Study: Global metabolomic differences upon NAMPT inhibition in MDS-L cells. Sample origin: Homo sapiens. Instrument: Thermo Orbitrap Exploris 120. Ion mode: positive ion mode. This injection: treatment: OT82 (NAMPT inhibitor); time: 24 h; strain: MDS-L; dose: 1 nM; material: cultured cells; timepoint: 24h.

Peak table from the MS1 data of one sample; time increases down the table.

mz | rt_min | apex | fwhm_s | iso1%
471.366 | 3.34 | 5.2e4 | 2 | 27
110.522 | 3.35 | 4.6e4 | 3 | -
427.339 | 3.36 | 5.2e4 | 2 | 27
383.313 | 3.38 | 5.3e4 | 2 | 18
698.500 | 3.39 | 7.8e4 | 4 | 47
110.522 | 3.39 | 5.8e4 | 2 | -
675.424 | 3.40 | 5.7e4 | 5 | 53
103.956 | 3.41 | 8.0e4 | 25 | -
85.076 | 3.42 | 4.8e5 | 2 | -
83.061 | 3.42 | 3.5e5 | 1 | -
87.092 | 3.42 | 2.1e5 | 2 | -
128.118 | 3.42 | 2.1e5 | 3 | 7
123.079 | 3.42 | 2.0e5 | 1 | -
126.103 | 3.42 | 1.6e5 | 2 | -
140.082 | 3.42 | 1.5e5 | 1 | -
163.098 | 3.42 | 1.3e5 | 1 | -
111.092 | 3.42 | 1.3e5 | 2 | -
110.071 | 3.42 | 9.9e4 | 1 | -
97.076 | 3.42 | 9.7e4 | 2 | -
112.087 | 3.42 | 9.3e4 | 2 | -
96.068 | 3.42 | 8.3e4 | 1 | -
153.113 | 3.42 | 7.3e4 | 2 | -
107.061 | 3.42 | 6.3e4 | 1 | -
122.071 | 3.42 | 6.0e4 | 1 | -
95.061 | 3.42 | 5.1e4 | 2 | -
138.103 | 3.42 | 4.8e4 | 2 | -
136.087 | 3.42 | 4.7e4 | 1 | -
155.129 | 3.42 | 4.6e4 | 2 | -
167.129 | 3.42 | 4.5e4 | 6 | -
114.103 | 3.42 | 3.9e4 | 2 | -
149.082 | 3.42 | 3.9e4 | 1 | -
140.118 | 3.42 | 3.9e4 | 3 | -
101.035 | 3.42 | 3.7e4 | 1 | -
125.107 | 3.42 | 3.3e4 | 4 | -
169.145 | 3.42 | 3.3e4 | 2 | -
151.098 | 3.42 | 3.2e4 | 2 | -
148.087 | 3.42 | 3.0e4 | 1 | -
70.065 | 3.42 | 3.2e4 | 2 | -
113.107 | 3.43 | 8.8e4 | 4 | -
552.636 | 3.43 | 3.0e4 | 70 | -
110.522 | 3.46 | 5.3e4 | 7 | -
83.061 | 3.46 | 3.1e5 | 2 | -
179.093 | 3.46 | 7.1e4 | 2 | -
176.106 | 3.46 | 5.1e4 | 2 | -
161.082 | 3.46 | 4.8e4 | 2 | -
160.074 | 3.46 | 3.8e4 | 2 | -
202.109 | 3.46 | 3.4e4 | 3 | -
181.145 | 3.46 | 3.0e4 | 2 | -
638.338 | 3.47 | 3.1e5 | 2 | 35
621.311 | 3.47 | 1.4e5 | 2 | 42
694.400 | 3.47 | 4.6e4 | 3 | 43
111.092 | 3.47 | 1.3e5 | 2 | -
684.319 | 3.47 | 1.0e5 | 3 | 38
659.267 | 3.47 | 6.3e4 | 3 | 34
101.035 | 3.47 | 4.4e4 | 6 | -
99.056 | 3.50 | 4.2e5 | 1 | -
95.060 | 3.50 | 6.0e4 | 1 | -
703.455 | 3.50 | 4.2e4 | 6 | 52
97.076 | 3.52 | 1.1e5 | 3 | -
181.145 | 3.52 | 3.7e4 | 2 | -
163.098 | 3.52 | 9.6e4 | 5 | 10
113.107 | 3.52 | 6.9e4 | 4 | -
96.068 | 3.52 | 4.3e4 | 5 | -
726.531 | 3.52 | 5.5e4 | 6 | -
126.103 | 3.53 | 1.2e5 | 5 | -
111.092 | 3.53 | 9.0e4 | 2 | -
112.087 | 3.53 | 9.0e4 | 4 | -
153.113 | 3.53 | 6.8e4 | 3 | -
167.129 | 3.53 | 3.6e4 | 4 | -
155.129 | 3.53 | 3.4e4 | 4 | -
83.061 | 3.54 | 4.0e5 | 2 | -
123.079 | 3.54 | 1.8e5 | 4 | -
110.071 | 3.54 | 9.7e4 | 4 | -
107.061 | 3.54 | 8.8e4 | 2 | -
98.071 | 3.54 | 6.6e4 | 5 | -
95.061 | 3.54 | 6.5e4 | 3 | -
122.071 | 3.54 | 5.5e4 | 5 | -
149.082 | 3.54 | 3.5e4 | 3 | -
613.182 | 3.56 | 3.2e4 | 12 | -
560.502 | 3.56 | 6.9e4 | 11 | -
610.185 | 3.59 | 1.8e5 | 14 | 54
567.194 | 3.59 | 6.1e4 | 8 | -
541.160 | 3.59 | 5.5e4 | 8 | -
519.139 | 3.60 | 6.7e4 | 8 | 53
558.095 | 3.60 | 4.8e4 | 8 | -
559.092 | 3.61 | 4.0e4 | 8 | 41
542.121 | 3.61 | 3.7e5 | 8 | -
543.117 | 3.61 | 2.2e5 | 8 | 35
540.159 | 3.61 | 2.1e5 | 8 | -
167.093 | 3.61 | 3.9e4 | 4 | -
128.118 | 3.62 | 3.3e5 | 2 | -
87.092 | 3.62 | 3.3e5 | 2 | -
126.103 | 3.62 | 2.1e5 | 2 | -
163.098 | 3.62 | 1.9e5 | 2 | -
111.092 | 3.62 | 1.8e5 | 2 | -
140.082 | 3.62 | 1.6e5 | 1 | -
97.076 | 3.62 | 1.5e5 | 1 | -
112.087 | 3.62 | 1.3e5 | 2 | -
153.113 | 3.62 | 1.3e5 | 3 | -
107.061 | 3.62 | 1.2e5 | 1 | -
110.071 | 3.62 | 1.2e5 | 3 | -
113.108 | 3.62 | 9.2e4 | 2 | -
155.129 | 3.62 | 9.2e4 | 2 | -
167.129 | 3.62 | 9.0e4 | 2 | -
95.061 | 3.62 | 9.0e4 | 1 | -
179.093 | 3.62 | 8.4e4 | 3 | -
99.092 | 3.62 | 8.1e4 | 2 | -
161.082 | 3.62 | 7.0e4 | 2 | -
149.082 | 3.62 | 6.9e4 | 2 | -
151.098 | 3.62 | 6.9e4 | 2 | -
70.065 | 3.62 | 6.7e4 | 2 | -
169.145 | 3.62 | 6.6e4 | 3 | -
138.103 | 3.62 | 6.1e4 | 1 | -
152.118 | 3.62 | 5.9e4 | 3 | -
125.107 | 3.62 | 5.8e4 | 1 | -
176.106 | 3.62 | 5.7e4 | 2 | -
181.145 | 3.62 | 5.3e4 | 3 | -
108.068 | 3.62 | 5.3e4 | 2 | -
131.082 | 3.62 | 5.2e4 | 1 | -
160.074 | 3.62 | 5.0e4 | 2 | -
154.134 | 3.62 | 4.6e4 | 2 | -
177.113 | 3.62 | 3.9e4 | 2 | -
179.129 | 3.62 | 3.6e4 | 3 | -
74.060 | 3.62 | 3.5e4 | 1 | -
148.087 | 3.62 | 3.4e4 | 3 | -
109.076 | 3.62 | 3.3e4 | 2 | -
192.124 | 3.62 | 3.3e4 | 2 | -
180.124 | 3.62 | 3.3e4 | 1 | -
121.064 | 3.62 | 3.2e4 | 2 | -
82.053 | 3.62 | 3.1e4 | 1 | -
196.156 | 3.62 | 3.1e4 | 3 | -
166.134 | 3.62 | 3.0e4 | 2 | -
557.095 | 3.62 | 1.2e5 | 8 | -
103.956 | 3.62 | 8.5e4 | 9 | -
72.081 | 3.63 | 3.3e4 | 6 | -
129.066 | 3.65 | 3.4e4 | 2 | -
799.160 | 3.65 | 3.2e4 | 3 | 50
804.264 | 3.65 | 3.4e4 | 5 | 65
781.188 | 3.66 | 1.6e5 | 4 | 74
776.233 | 3.66 | 6.4e4 | 5 | 64
797.162 | 3.66 | 5.2e4 | 4 | 59
87.092 | 3.67 | 2.6e5 | 3 | -
163.098 | 3.68 | 1.3e5 | 1 | -
153.113 | 3.68 | 7.8e4 | 2 | -
161.082 | 3.68 | 4.7e4 | 2 | -
151.098 | 3.68 | 3.6e4 | 2 | -
128.118 | 3.69 | 2.3e5 | 4 | -
126.103 | 3.69 | 1.5e5 | 2 | -
112.087 | 3.69 | 9.7e4 | 3 | -
113.107 | 3.69 | 7.4e4 | 2 | -
270.978 | 3.70 | 5.0e4 | 69 | -
167.129 | 3.72 | 7.3e4 | 2 | -
160.074 | 3.72 | 4.3e4 | 2 | -
179.093 | 3.72 | 5.9e4 | 2 | -
114.103 | 3.73 | 4.4e4 | 1 | -
550.629 | 3.73 | 3.1e5 | 86 | 43
685.436 | 3.73 | 3.2e4 | 7 | 54
708.512 | 3.74 | 3.8e4 | 5 | -
103.956 | 3.75 | 1.4e5 | 6 | -
454.293 | 3.76 | 9.4e4 | 3 | 43
105.954 | 3.76 | 7.9e4 | 5 | -
128.118 | 3.76 | 3.5e5 | 2 | -
87.092 | 3.76 | 2.9e5 | 2 | -
123.964 | 3.76 | 1.7e5 | 4 | -
217.105 | 3.76 | 1.6e5 | 21 | -
113.108 | 3.76 | 1.3e5 | 1 | -
112.087 | 3.76 | 1.2e5 | 2 | -
436.342 | 3.76 | 1.1e5 | 3 | 26
158.096 | 3.76 | 9.9e4 | 95 | -
447.904 | 3.76 | 8.1e4 | 2 | -
107.061 | 3.76 | 6.8e4 | 1 | -
99.092 | 3.76 | 5.4e4 | 2 | -
95.061 | 3.76 | 5.3e4 | 2 | -
127.087 | 3.76 | 5.1e4 | 6 | -
101.108 | 3.76 | 4.1e4 | 2 | -
583.879 | 3.76 | 3.9e4 | 2 | -
99.055 | 3.77 | 4.2e5 | 1 | -
83.061 | 3.77 | 4.0e5 | 1 | -
126.103 | 3.77 | 2.2e5 | 2 | -
111.092 | 3.77 | 1.8e5 | 1 | -
243.942 | 3.77 | 1.4e5 | 2 | -
153.113 | 3.77 | 1.3e5 | 2 | -
110.071 | 3.77 | 1.3e5 | 2 | -
97.076 | 3.77 | 1.1e5 | 1 | -
122.071 | 3.77 | 7.9e4 | 2 | -
167.129 | 3.77 | 7.9e4 | 2 | -
462.852 | 3.77 | 7.6e4 | 2 | -
125.071 | 3.77 | 7.3e4 | 3 | -
155.129 | 3.77 | 6.9e4 | 2 | -
107.967 | 3.77 | 6.1e4 | 2 | -
379.917 | 3.77 | 6.0e4 | 2 | -
305.157 | 3.77 | 5.5e4 | 3 | -
311.929 | 3.77 | 4.8e4 | 2 | -
515.892 | 3.77 | 4.5e4 | 2 | -
70.065 | 3.77 | 3.9e4 | 2 | -
148.087 | 3.77 | 3.6e4 | 2 | -
598.827 | 3.77 | 3.2e4 | 4 | -
131.082 | 3.77 | 3.1e4 | 2 | -
112.112 | 3.77 | 3.3e5 | 4 | -
803.544 | 3.77 | 3.0e5 | 2 | 59
252.876 | 3.77 | 1.6e5 | 2 | -
320.864 | 3.77 | 1.5e5 | 2 | -
456.839 | 3.77 | 1.4e5 | 2 | -
388.851 | 3.77 | 1.3e5 | 2 | -
326.877 | 3.77 | 1.2e5 | 52 | -
261.131 | 3.77 | 1.1e5 | 6 | -
162.907 | 3.77 | 1.1e5 | 2 | -
524.826 | 3.77 | 1.1e5 | 1 | -
184.889 | 3.77 | 1.1e5 | 2 | -
530.839 | 3.77 | 8.8e4 | 2 | -
446.888 | 3.77 | 8.1e4 | 2 | -
592.814 | 3.77 | 7.4e4 | 2 | -
229.141 | 3.77 | 5.1e4 | 6 | -
135.003 | 3.77 | 4.4e4 | 14 | -
734.802 | 3.77 | 4.0e4 | 1 | -
131.162 | 3.77 | 4.0e4 | 3 | -
728.789 | 3.77 | 3.9e4 | 2 | -
812.839 | 3.77 | 3.5e4 | 2 | -
796.776 | 3.77 | 3.4e4 | 1 | -
666.814 | 3.77 | 3.3e4 | 3 | -
298.882 | 3.77 | 3.1e4 | 2 | -
540.890 | 3.78 | 5.0e5 | 2 | 8
608.877 | 3.78 | 4.1e5 | 2 | 10
472.902 | 3.78 | 3.6e5 | 2 | 8
393.298 | 3.78 | 2.1e5 | 4 | 20
218.920 | 3.78 | 1.8e5 | 4 | -
744.852 | 3.78 | 1.6e5 | 2 | -
354.895 | 3.78 | 8.2e4 | 3 | -
284.910 | 3.78 | 7.7e4 | 3 | -
173.078 | 3.78 | 7.2e4 | 12 | -
105.043 | 3.78 | 7.2e4 | 3 | -
558.857 | 3.78 | 6.2e4 | 2 | -
365.193 | 3.78 | 6.0e4 | 2 | -
660.801 | 3.78 | 5.8e4 | 2 | -
790.537 | 3.78 | 5.6e4 | 3 | -
762.820 | 3.78 | 4.4e4 | 2 | -
481.254 | 3.78 | 4.1e4 | 3 | -
383.204 | 3.78 | 3.6e4 | 4 | -
155.154 | 3.78 | 2.9e4 | 2 | -
420.885 | 3.78 | 3.4e5 | 2 | -
101.071 | 3.78 | 3.1e5 | 2 | -
488.873 | 3.78 | 2.8e5 | 2 | -
69.045 | 3.78 | 2.6e5 | 3 | -
352.898 | 3.78 | 2.5e5 | 3 | -
556.860 | 3.78 | 2.5e5 | 2 | -
872.832 | 3.78 | 1.9e5 | 1 | -
624.848 | 3.78 | 1.5e5 | 2 | -
692.835 | 3.78 | 1.5e5 | 2 | -
760.822 | 3.78 | 1.3e5 | 1 | -
804.845 | 3.78 | 1.2e5 | 1 | -
676.864 | 3.78 | 1.2e5 | 2 | 14
422.882 | 3.78 | 1.2e5 | 2 | -
736.858 | 3.78 | 9.6e4 | 1 | -
746.510 | 3.78 | 8.9e4 | 2 | 33
490.869 | 3.78 | 8.6e4 | 2 | -
828.810 | 3.78 | 8.3e4 | 2 | -
859.833 | 3.78 | 7.6e4 | 1 | -
880.827 | 3.78 | 7.3e4 | 2 | -
149.023 | 3.78 | 6.8e4 | 2 | -
948.814 | 3.78 | 6.8e4 | 1 | -
626.845 | 3.78 | 5.8e4 | 1 | -
80.948 | 3.78 | 5.8e4 | 1 | -
867.818 | 3.78 | 5.3e4 | 1 | -
694.832 | 3.78 | 4.8e4 | 1 | -
893.827 | 3.78 | 4.7e4 | 1 | -
668.871 | 3.78 | 4.2e4 | 1 | -
598.848 | 3.78 | 3.8e4 | 2 | -
430.244 | 3.78 | 3.8e4 | 3 | -
742.573 | 3.78 | 3.7e4 | 1 | -
935.806 | 3.78 | 3.3e4 | 1 | -
88.051 | 3.78 | 3.2e4 | 1 | -
906.826 | 3.79 | 4.3e5 | 1 | -
754.536 | 3.79 | 3.1e5 | 2 | 54
782.569 | 3.79 | 3.1e5 | 4 | -
413.885 | 3.79 | 3.0e5 | 2 | -
345.898 | 3.79 | 2.6e5 | 2 | -
481.873 | 3.79 | 2.4e5 | 2 | 17
172.094 | 3.79 | 2.3e5 | 1 | -
780.552 | 3.79 | 2.0e5 | 2 | 45
317.903 | 3.79 | 1.9e5 | 2 | -
724.528 | 3.79 | 1.7e5 | 4 | -
277.910 | 3.79 | 1.7e5 | 2 | -
768.554 | 3.79 | 1.6e5 | 2 | 52
940.820 | 3.79 | 1.6e5 | 1 | -
974.814 | 3.79 | 1.6e5 | 1 | -
88.112 | 3.79 | 1.5e5 | 3 | -
84.081 | 3.79 | 1.3e5 | 1 | -
750.544 | 3.79 | 8.2e4 | 1 | 50
121.065 | 3.79 | 6.1e4 | 2 | -
786.601 | 3.79 | 6.1e4 | 1 | -
825.839 | 3.79 | 6.0e4 | 2 | -
810.601 | 3.79 | 5.9e4 | 2 | -
771.352 | 3.79 | 5.6e4 | 1 | -
369.352 | 3.79 | 5.1e4 | 1 | -
941.321 | 3.79 | 4.3e4 | 1 | -
848.539 | 3.79 | 4.1e4 | 2 | -
705.582 | 3.79 | 4.1e4 | 1 | -
788.557 | 3.79 | 3.9e4 | 1 | -
805.347 | 3.79 | 3.8e4 | 1 | -
747.574 | 3.79 | 3.6e4 | 2 | -
861.532 | 3.79 | 3.5e4 | 2 | -
831.571 | 3.79 | 3.4e4 | 2 | 84
850.555 | 3.79 | 3.4e4 | 2 | -
726.505 | 3.79 | 3.2e4 | 1 | -
834.602 | 3.79 | 2.9e4 | 2 | -
725.557 | 3.79 | 4.2e5 | 2 | 46
100.112 | 3.79 | 3.8e5 | 1 | -
194.118 | 3.79 | 3.7e5 | 1 | -
121.966 | 3.79 | 3.6e5 | 4 | -
330.204 | 3.79 | 3.6e5 | 1 | -
289.177 | 3.79 | 2.6e5 | 1 | -
248.164 | 3.79 | 2.3e5 | 1 | -
222.954 | 3.79 | 2.2e5 | 1 | -
249.915 | 3.79 | 2.2e5 | 1 | -
206.140 | 3.79 | 2.1e5 | 1 | -
158.154 | 3.79 | 1.7e5 | 2 | -
756.552 | 3.79 | 1.5e5 | 2 | -
105.954 | 3.79 | 1.1e5 | 2 | -
806.570 | 3.79 | 8.1e4 | 1 | 57
143.154 | 3.79 | 5.7e4 | 2 | -
730.539 | 3.79 | 5.5e4 | 1 | -
405.239 | 3.79 | 4.6e4 | 1 | -
173.201 | 3.79 | 4.1e5 | 1 | -
171.186 | 3.79 | 3.9e5 | 1 | -
165.113 | 3.79 | 3.4e5 | 2 | -
353.220 | 3.79 | 3.2e5 | 1 | -
372.882 | 3.79 | 2.4e5 | 1 | -
354.932 | 3.79 | 2.3e5 | 3 | -
185.627 | 3.79 | 2.2e5 | 1 | -
429.240 | 3.79 | 1.8e5 | 4 | -
92.005 | 3.80 | 4.4e5 | 2 | -
315.929 | 3.80 | 3.3e5 | 2 | -
311.896 | 3.80 | 3.3e5 | 2 | -
336.908 | 3.80 | 2.8e5 | 1 | -
190.489 | 3.80 | 2.2e5 | 1 | -
209.946 | 3.80 | 1.6e5 | 1 | -
213.142 | 3.80 | 1.2e5 | 1 | -
200.000 | 3.80 | 5.0e5 | 2 | -
133.975 | 3.80 | 5.0e5 | 2 | -
94.547 | 3.80 | 4.8e5 | 1 | -
285.894 | 3.80 | 4.8e5 | 1 | -
125.972 | 3.80 | 4.8e5 | 1 | -
182.022 | 3.80 | 4.7e5 | 1 | -
70.991 | 3.80 | 4.6e5 | 2 | -
142.984 | 3.80 | 4.6e5 | 1 | -
83.536 | 3.80 | 4.2e5 | 1 | -
106.520 | 3.80 | 4.1e5 | 1 | -
118.028 | 3.80 | 4.0e5 | 2 | -
145.981 | 3.80 | 3.9e5 | 2 | -
309.900 | 3.80 | 3.9e5 | 1 | -
290.888 | 3.80 | 3.7e5 | 1 | -
309.895 | 3.80 | 3.6e5 | 1 | -
102.553 | 3.80 | 3.6e5 | 1 | -
213.946 | 3.80 | 3.4e5 | 2 | -
326.920 | 3.80 | 3.3e5 | 2 | -
411.740 | 3.80 | 3.2e5 | 2 | -
116.962 | 3.80 | 3.1e5 | 1 | -
119.957 | 3.80 | 3.1e5 | 2 | -
312.943 | 3.80 | 3.1e5 | 2 | -
304.917 | 3.80 | 3.0e5 | 2 | -
101.009 | 3.80 | 2.8e5 | 2 | -
412.741 | 3.80 | 2.7e5 | 2 | -
271.894 | 3.80 | 2.7e5 | 2 | -
407.825 | 3.80 | 2.7e5 | 1 | -
153.033 | 3.80 | 2.7e5 | 2 | -
92.004 | 3.80 | 2.6e5 | 1 | -
177.981 | 3.80 | 2.4e5 | 2 | -
135.970 | 3.80 | 2.4e5 | 2 | -
411.821 | 3.80 | 2.4e5 | 1 | -
210.013 | 3.80 | 2.3e5 | 2 | -
203.022 | 3.80 | 2.2e5 | 2 | -
124.964 | 3.80 | 2.2e5 | 2 | -
273.917 | 3.80 | 2.1e5 | 1 | -
450.727 | 3.80 | 2.1e5 | 1 | -
389.727 | 3.80 | 2.0e5 | 1 | -
809.589 | 3.80 | 2.0e5 | 2 | -
147.952 | 3.80 | 1.7e5 | 1 | -
127.968 | 3.80 | 1.7e5 | 2 | -
113.515 | 3.80 | 1.6e5 | 2 | -
432.211 | 3.80 | 1.5e5 | 1 | -
98.961 | 3.81 | 5.0e5 | 2 | -
121.023 | 3.81 | 4.9e5 | 2 | -
758.570 | 3.81 | 4.8e5 | 5 | 56
406.748 | 3.81 | 4.4e5 | 2 | -
91.028 | 3.81 | 4.1e5 | 5 | -
114.518 | 3.81 | 3.9e5 | 1 | -
407.250 | 3.81 | 3.8e5 | 1 | -
83.038 | 3.81 | 3.7e5 | 2 | -
142.959 | 3.81 | 3.6e5 | 4 | -
169.984 | 3.81 | 3.6e5 | 2 | -
134.530 | 3.81 | 3.5e5 | 1 | -
114.558 | 3.81 | 3.4e5 | 3 | -
327.919 | 3.81 | 3.2e5 | 1 | -
93.503 | 3.81 | 3.1e5 | 1 | -
114.526 | 3.81 | 3.0e5 | 2 | -
131.035 | 3.81 | 3.0e5 | 1 | -
129.525 | 3.81 | 2.9e5 | 2 | -
133.031 | 3.81 | 2.8e5 | 2 | -
160.984 | 3.81 | 2.7e5 | 2 | -
214.946 | 3.81 | 2.7e5 | 2 | -
